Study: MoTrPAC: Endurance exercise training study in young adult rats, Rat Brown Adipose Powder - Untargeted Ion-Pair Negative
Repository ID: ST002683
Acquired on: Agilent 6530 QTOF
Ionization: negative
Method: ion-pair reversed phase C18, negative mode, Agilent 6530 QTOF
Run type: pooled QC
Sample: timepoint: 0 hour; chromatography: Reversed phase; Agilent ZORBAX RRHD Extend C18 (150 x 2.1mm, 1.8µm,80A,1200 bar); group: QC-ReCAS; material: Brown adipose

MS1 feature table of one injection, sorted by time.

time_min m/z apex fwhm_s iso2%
5.92 632.204 6.4e3 5 -
5.92 483.980 4.8e3 3 -
5.92 500.126 3.4e3 4 -
5.94 87.010 7.1e3 7 -
5.94 401.058 5.7e3 5 -
5.94 730.180 5.1e3 4 -
5.94 419.965 4.1e3 3 -
5.94 57.036 4.0e3 6 -
5.94 228.945 3.9e3 10 -
5.94 419.069 3.1e3 6 -
5.94 479.984 2.0e3 4 -
5.95 541.790 7.3e3 4 -
5.95 759.724 5.9e3 4 -
5.95 316.035 5.1e3 6 -
5.95 857.700 4.9e3 4 -
5.95 383.047 4.4e3 5 -
5.95 196.895 4.1e3 9 -
5.95 406.076 3.8e3 5 -
5.95 463.957 3.5e3 5 -
5.95 296.008 2.9e3 4 -
5.95 680.045 2.8e3 4 -
5.95 178.886 1.8e3 7 -
5.97 582.068 5.2e3 6 -
5.97 842.737 5.0e3 5 -
5.97 446.820 3.8e3 5 -
5.97 101.025 3.8e3 5 -
5.97 618.162 3.8e3 4 -
5.97 800.003 3.6e3 6 -
5.97 163.026 3.1e3 5 -
5.97 488.877 2.7e3 5 -
5.97 836.097 2.6e3 4 -
5.97 198.919 2.5e3 5 -
5.97 288.998 2.5e3 6 -
5.97 716.138 2.4e3 4 -
5.97 544.797 2.3e3 5 -
5.97 728.795 2.3e3 5 -
5.97 956.679 1.9e3 5 -
5.97 510.859 1.9e3 5 -
5.97 666.752 1.9e3 4 -
5.97 980.664 1.8e3 5 -
5.99 630.818 7.2e3 6 -
5.99 434.864 6.4e3 7 -
5.99 428.848 6.1e3 6 -
5.99 384.253 5.6e3 5 -
5.99 750.776 4.7e3 6 -
5.99 422.209 3.8e3 5 -
5.99 762.732 3.5e3 5 -
5.99 1017.966 3.1e3 5 -
5.99 882.690 2.5e3 5 -
5.99 664.756 2.4e3 5 -
5.99 962.695 2.4e3 6 -
5.99 336.888 2.2e3 10 -
5.99 322.827 2.2e3 5 -
5.99 848.752 1.9e3 7 -
5.99 348.194 1.8e3 5 -
5.99 320.825 1.8e3 5 -
6.00 646.783 6.3e3 5 -
6.00 864.718 4.8e3 6 -
6.00 611.145 3.6e3 14 19
6.00 652.800 3.6e3 8 -
6.00 548.806 3.2e3 7 -
6.00 330.871 2.6e3 6 -
6.02 766.742 2.4e3 8 -
6.02 234.976 2.1e3 5 -
6.02 217.003 2.1e3 4 -
6.02 290.089 1.9e3 6 -
6.05 458.009 6.8e3 6 -
6.05 456.011 6.1e3 11 -
6.05 457.012 3.2e3 12 -
6.05 554.822 2.3e3 8 -
6.05 772.757 2.0e3 5 -
6.05 570.787 1.9e3 6 -
6.05 668.764 1.9e3 7 -
6.05 870.735 1.8e3 6 -
6.05 450.831 1.8e3 6 -
6.07 137.892 6.0e3 15 -
6.07 99.926 3.6e3 17 -
6.07 436.944 3.1e3 16 -
6.09 132.900 6.0e3 14 -
6.09 438.942 2.6e3 14 -
6.09 270.797 2.0e3 14 -
6.09 397.954 1.8e3 8 -
6.10 957.970 5.3e3 20 -
6.15 153.868 4.7e3 16 -
6.15 74.940 1.8e3 17 -
6.15 403.944 1.7e3 14 -
6.17 94.925 3.2e3 6 -
6.17 92.928 2.7e3 11 -
6.19 146.866 2.5e3 10 -
6.22 155.866 3.7e3 15 -
6.22 144.870 1.9e3 12 -
6.24 956.975 3.3e3 21 -
6.30 217.003 7.3e3 5 -
6.30 299.005 3.3e3 4 -
6.30 381.009 2.4e3 7 -
6.32 59.014 2.7e3 5 -
6.32 141.016 2.6e3 4 -
6.32 374.993 1.9e3 4 -
6.32 316.979 1.8e3 8 -
6.32 346.297 1.8e3 5 -
6.34 359.027 4.4e3 3 -
6.34 329.016 4.2e3 4 -
6.34 171.027 2.2e3 3 -
6.34 439.094 2.0e3 7 -
6.39 197.807 2.3e3 6 -
6.39 195.810 2.3e3 6 -
6.42 406.317 3.7e3 8 -
6.44 425.066 7.5e3 6 -
6.44 128.035 7.4e3 6 -
6.44 310.045 3.3e3 9 -
6.44 316.061 2.8e3 7 -
6.44 370.223 2.1e3 9 -
6.45 531.061 6.9e3 8 -
6.45 346.990 6.3e3 6 -
6.45 501.051 5.8e3 6 -
6.45 395.054 4.9e3 5 -
6.45 240.049 4.2e3 6 -
6.45 458.059 4.1e3 5 -
6.45 437.022 3.8e3 7 -
6.45 422.058 3.6e3 5 -
6.45 283.041 2.9e3 6 -
6.45 352.062 2.7e3 5 -
6.45 428.071 2.4e3 4 -
6.45 549.035 2.3e3 5 -
6.45 204.048 2.1e3 10 -
6.45 273.987 1.8e3 5 -
6.45 439.017 1.8e3 9 -
6.47 459.003 4.8e3 4 -
6.47 471.040 4.7e3 5 -
6.47 371.005 4.7e3 12 -
6.47 426.994 4.0e3 5 -
6.47 365.043 3.6e3 5 -
6.47 348.985 3.5e3 4 -
6.47 428.991 2.8e3 6 -
6.47 314.980 2.7e3 7 -
6.47 320.997 2.4e3 6 -
6.47 252.978 2.1e3 4 -
6.47 364.992 2.1e3 5 -
6.47 186.992 1.9e3 8 -
6.47 477.054 1.9e3 6 -
6.47 513.029 1.8e3 5 -
6.47 460.997 1.8e3 5 -
6.49 171.027 6.9e3 9 -
6.49 441.030 5.2e3 6 -
6.49 368.971 4.9e3 11 -
6.49 335.033 3.4e3 9 -
6.49 444.960 2.8e3 9 -
6.49 559.003 2.5e3 9 -
6.49 180.921 2.2e3 9 -
6.49 336.963 2.2e3 10 -
6.49 447.047 2.2e3 8 -
6.49 338.961 2.1e3 5 -
6.49 589.021 2.1e3 5 -
6.49 448.978 2.0e3 5 -
6.49 292.934 1.9e3 7 -
6.49 456.005 1.8e3 6 -
6.49 253.031 1.8e3 9 -
6.50 411.019 6.6e3 8 -
6.50 453.009 6.2e3 9 -
6.50 146.983 5.6e3 17 -
6.50 204.965 5.5e3 12 -
6.50 286.969 4.3e3 11 -
6.50 483.020 3.8e3 8 -
6.50 450.976 3.2e3 11 -
6.50 446.990 2.9e3 10 -
6.50 401.014 2.6e3 7 -
6.50 493.022 2.4e3 9 -
6.50 565.022 2.4e3 9 -
6.50 362.954 2.3e3 9 -
6.50 417.033 2.3e3 16 -
6.50 182.917 1.8e3 8 -
6.52 287.052 6.5e3 6 -
6.52 111.020 4.8e3 5 -
6.52 528.994 3.8e3 9 -
6.52 388.957 3.1e3 8 -
6.52 386.975 3.0e3 6 -
6.52 206.961 2.1e3 9 -
6.52 405.002 2.1e3 18 -
6.52 500.971 2.0e3 4 -
6.52 288.962 1.9e3 9 -
6.52 399.064 1.8e3 6 -
6.52 370.965 1.8e3 7 -
6.52 486.948 1.8e3 11 -
6.54 341.023 4.3e3 5 -
6.54 535.010 3.5e3 8 -
6.54 229.012 3.2e3 6 -
6.54 258.993 2.4e3 6 -
6.55 408.986 2.3e3 11 -
6.55 428.954 1.9e3 10 -
6.55 418.969 1.9e3 7 -
6.55 318.947 1.9e3 8 -
6.55 210.930 1.8e3 7 -
6.57 463.012 5.5e3 13 -
6.57 334.977 4.1e3 15 -
6.57 440.961 3.2e3 9 -
6.57 371.033 2.8e3 15 -
6.57 306.951 2.6e3 10 -
6.57 540.971 2.6e3 16 -
6.57 348.971 2.2e3 5 -
6.57 622.974 1.8e3 11 -
